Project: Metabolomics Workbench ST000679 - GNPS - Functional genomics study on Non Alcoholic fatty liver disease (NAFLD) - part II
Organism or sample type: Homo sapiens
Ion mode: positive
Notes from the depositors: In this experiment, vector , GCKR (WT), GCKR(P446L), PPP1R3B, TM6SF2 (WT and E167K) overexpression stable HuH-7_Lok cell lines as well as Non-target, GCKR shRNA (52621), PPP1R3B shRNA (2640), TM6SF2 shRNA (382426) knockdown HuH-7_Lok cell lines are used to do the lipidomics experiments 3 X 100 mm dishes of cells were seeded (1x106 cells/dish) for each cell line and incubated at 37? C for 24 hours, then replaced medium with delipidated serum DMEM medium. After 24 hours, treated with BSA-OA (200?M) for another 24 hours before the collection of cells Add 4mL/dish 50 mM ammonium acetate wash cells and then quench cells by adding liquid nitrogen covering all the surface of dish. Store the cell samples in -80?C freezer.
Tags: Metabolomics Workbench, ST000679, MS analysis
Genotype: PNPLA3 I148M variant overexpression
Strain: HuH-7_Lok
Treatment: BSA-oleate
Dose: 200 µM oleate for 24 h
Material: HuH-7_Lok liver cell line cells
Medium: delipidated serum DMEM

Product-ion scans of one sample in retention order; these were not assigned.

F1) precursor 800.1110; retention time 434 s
800.109 = 28
789.620 = 90
788.616 = 100
782.648 = 4
781.656 = 10
781.622 = 5
752.526 = 8
751.523 = 13
659.581 = 10
658.580 = 28
657.573 = 9
628.553 = 5
627.542 = 9
619.587 = 6
606.558 = 4
605.543 = 4
603.538 = 5
601.576 = 6
579.534 = 10
184.073 = 53

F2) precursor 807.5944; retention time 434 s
748.559 = 42
720.555 = 71
666.556 = 11
666.529 = 4
665.564 = 5
665.459 = 9
624.576 = 27
579.535 = 100
506.377 = 4
506.353 = 7
504.345 = 16
184.068 = 5

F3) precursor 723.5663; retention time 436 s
723.564 = 81
582.544 = 100
581.541 = 22
580.537 = 27

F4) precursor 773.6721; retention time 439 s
632.563 = 100
631.559 = 16
630.554 = 17
184.073 = 23

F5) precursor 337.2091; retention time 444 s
337.214 = 78
279.092 = 5
254.110 = 5
216.949 = 9
193.102 = 4
123.057 = 4
59.062 = 100

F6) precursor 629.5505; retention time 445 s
629.552 = 100
395.317 = 1
341.309 = 12
313.267 = 1
121.099 = 1

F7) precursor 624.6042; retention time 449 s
624.600 = 100
607.503 = 2
606.589 = 3
589.494 = 3
548.523 = 2
547.471 = 20
381.299 = 8
353.267 = 50
327.250 = 3
325.236 = 8
264.264 = 2
237.221 = 2
59.063 = 13

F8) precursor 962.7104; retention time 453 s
962.708 = 100
944.708 = 61
659.598 = 12
638.627 = 3
638.599 = 3
620.598 = 44
602.593 = 14
590.580 = 3

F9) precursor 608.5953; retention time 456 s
590.612 = 6
573.501 = 11
552.328 = 88
551.351 = 6
551.318 = 10
496.272 = 100
495.267 = 28
440.208 = 31
439.206 = 22
384.146 = 11
383.139 = 13
339.294 = 6
328.079 = 6

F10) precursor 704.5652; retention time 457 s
704.559 = 100
702.324 = 3
563.540 = 16
436.286 = 7
420.319 = 7
392.291 = 21
341.320 = 2
341.301 = 4
313.271 = 32
307.305 = 3
285.234 = 3
184.067 = 4

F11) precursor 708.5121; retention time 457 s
708.510 = 100
663.451 = 52
607.391 = 26
567.551 = 2
551.356 = 2
551.327 = 12
495.268 = 11
439.206 = 3

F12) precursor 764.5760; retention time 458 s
764.571 = 100
663.455 = 26
607.394 = 8
579.532 = 5
551.331 = 5
495.261 = 4
184.073 = 1
102.128 = 10

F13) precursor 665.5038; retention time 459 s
609.399 = 100
608.393 = 17
553.335 = 70
552.331 = 27
497.275 = 50
496.272 = 39
495.264 = 8
441.212 = 12
440.210 = 13
384.139 = 4

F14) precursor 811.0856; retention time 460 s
808.575 = 11
752.592 = 8
752.574 = 15
751.579 = 100
750.570 = 14
670.597 = 14
670.558 = 9
669.614 = 7
669.581 = 4
648.621 = 6
628.604 = 7
628.567 = 8
627.590 = 70
626.598 = 6
626.567 = 16
184.074 = 22
146.983 = 7

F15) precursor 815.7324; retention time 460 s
813.087 = 7
797.685 = 13
186.078 = 18
185.076 = 45
184.073 = 100

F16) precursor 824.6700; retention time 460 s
813.689 = 14
683.598 = 100
184.073 = 22

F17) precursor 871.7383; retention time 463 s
871.737 = 18
813.686 = 100
184.073 = 13

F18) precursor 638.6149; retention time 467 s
621.540 = 21
620.608 = 6
620.581 = 5
603.526 = 100
365.302 = 4
341.295 = 17
340.293 = 24
339.286 = 21
338.276 = 11
337.271 = 5
313.270 = 5

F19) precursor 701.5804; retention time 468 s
701.579 = 100
603.540 = 2
581.527 = 1
371.245 = 2
59.063 = 9

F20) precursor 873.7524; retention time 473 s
815.697 = 100
814.582 = 6
813.560 = 6
688.634 = 5
184.072 = 14

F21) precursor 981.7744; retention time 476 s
981.781 = 100
964.791 = 13
921.652 = 19
921.607 = 5
921.582 = 5
894.715 = 18
894.691 = 10
591.497 = 38
591.475 = 7
413.268 = 98

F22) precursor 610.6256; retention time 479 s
610.631 = 27
593.521 = 4
593.497 = 4
577.508 = 6
575.499 = 100
354.337 = 10
339.288 = 39
337.279 = 6
326.315 = 5
313.273 = 19
311.255 = 34

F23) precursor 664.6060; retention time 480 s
647.553 = 56
646.614 = 9
629.543 = 79
608.396 = 61
607.387 = 7
552.331 = 44
551.330 = 10
496.268 = 43
495.266 = 17
440.206 = 10
439.205 = 6
365.299 = 15
364.293 = 22
363.290 = 10
341.297 = 61
340.293 = 100
339.289 = 56
291.258 = 8
290.256 = 15
289.252 = 12
273.250 = 4
272.246 = 9
271.242 = 7

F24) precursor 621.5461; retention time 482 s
621.550 = 68
603.584 = 100
585.580 = 14
339.290 = 61
265.263 = 8
264.268 = 5
237.240 = 16
236.237 = 24

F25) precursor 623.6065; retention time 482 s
605.592 = 56
605.542 = 100
587.586 = 6
531.509 = 5
341.294 = 33
340.292 = 44
339.290 = 22
238.244 = 5
237.239 = 10
236.239 = 6

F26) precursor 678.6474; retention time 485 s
678.648 = 100
676.656 = 1
661.614 = 1
661.550 = 11
661.460 = 4
661.429 = 1
660.607 = 3
643.615 = 1
643.583 = 1
643.560 = 4
643.522 = 3
602.596 = 4
601.515 = 12
584.592 = 1
580.546 = 2
580.525 = 1
563.528 = 1
407.303 = 3
405.302 = 2
381.298 = 11
379.285 = 16
378.306 = 2
355.308 = 1
355.286 = 1
353.273 = 2
341.298 = 1
340.293 = 2
339.286 = 2
291.230 = 2
286.262 = 1
262.248 = 1
247.205 = 1
197.080 = 1
184.071 = 3
137.136 = 1
59.062 = 8

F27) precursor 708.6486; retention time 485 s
708.650 = 100
691.473 = 2
663.456 = 11
607.404 = 2
607.377 = 4
551.324 = 4
495.262 = 2
184.071 = 2
88.113 = 39
88.077 = 4

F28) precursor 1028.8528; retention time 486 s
1028.852 = 17
638.573 = 73
621.546 = 6
603.535 = 100
391.285 = 70
339.289 = 17
279.159 = 4
149.022 = 9

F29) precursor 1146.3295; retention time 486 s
1146.328 = 100
1111.314 = 8
1111.260 = 2
1111.217 = 1
1105.812 = 1
868.466 = 1
836.177 = 4
836.097 = 1
835.702 = 2
835.670 = 4
835.630 = 1
835.202 = 2
835.144 = 2
834.662 = 1
823.652 = 1
603.526 = 1
593.153 = 1
577.124 = 1
519.145 = 3
503.114 = 5
445.118 = 8
429.088 = 11
415.037 = 1
371.107 = 10
355.069 = 13
341.024 = 3
281.050 = 2
266.992 = 1
223.065 = 1
221.087 = 1

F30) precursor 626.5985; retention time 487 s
609.545 = 8
591.536 = 100
339.290 = 47
327.290 = 56

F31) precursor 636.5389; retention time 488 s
619.527 = 26
618.619 = 71
603.534 = 26
601.517 = 100
600.602 = 8
367.324 = 4
363.290 = 18
341.306 = 18
339.287 = 32
337.275 = 23
313.274 = 67
289.255 = 17
289.232 = 4
271.238 = 15
264.269 = 18
121.099 = 4
59.062 = 9

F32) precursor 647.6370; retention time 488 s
629.607 = 100
611.595 = 12
263.256 = 17
262.253 = 22

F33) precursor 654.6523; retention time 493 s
637.567 = 18
637.315 = 12
637.289 = 6
636.624 = 10
619.559 = 100
596.592 = 5
591.605 = 6
591.579 = 5
581.246 = 10
577.515 = 6
381.295 = 5
355.306 = 22
354.309 = 19
353.304 = 15
341.292 = 13
340.295 = 29
339.284 = 7
264.268 = 23
59.062 = 19

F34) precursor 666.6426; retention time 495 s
649.568 = 19
648.629 = 33
631.559 = 100
367.300 = 9
366.308 = 7
365.303 = 6
342.308 = 4
341.297 = 11
340.294 = 16
339.288 = 9

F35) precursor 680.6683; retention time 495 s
663.455 = 100
607.391 = 31
551.330 = 22
495.266 = 19

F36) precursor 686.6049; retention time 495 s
686.604 = 100
408.306 = 1
391.285 = 19
341.308 = 1
279.159 = 6
205.087 = 2
167.033 = 1
149.023 = 6

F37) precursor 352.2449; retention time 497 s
352.248 = 52
86.096 = 6
74.098 = 100

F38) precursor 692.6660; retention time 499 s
675.583 = 76
657.575 = 84
616.610 = 5
577.520 = 31
414.268 = 100
413.269 = 59
393.329 = 26
392.322 = 25
391.323 = 13
367.314 = 5
365.308 = 4
341.297 = 20
340.293 = 32
339.290 = 23
319.295 = 5
318.287 = 6
313.272 = 6
302.143 = 22
301.139 = 26
300.278 = 4
59.062 = 12

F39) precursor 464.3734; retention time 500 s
464.380 = 100
447.115 = 9
343.017 = 9
343.001 = 3
259.246 = 3
223.065 = 4
171.134 = 3
149.023 = 3
88.117 = 5
74.098 = 62
71.086 = 4

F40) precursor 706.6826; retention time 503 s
704.447 = 6
695.567 = 6
689.607 = 4
646.538 = 9
630.613 = 12
629.559 = 4
629.529 = 4
383.306 = 9
382.304 = 12
381.309 = 9
264.263 = 8
184.073 = 45
60.083 = 8
60.066 = 4
59.063 = 100
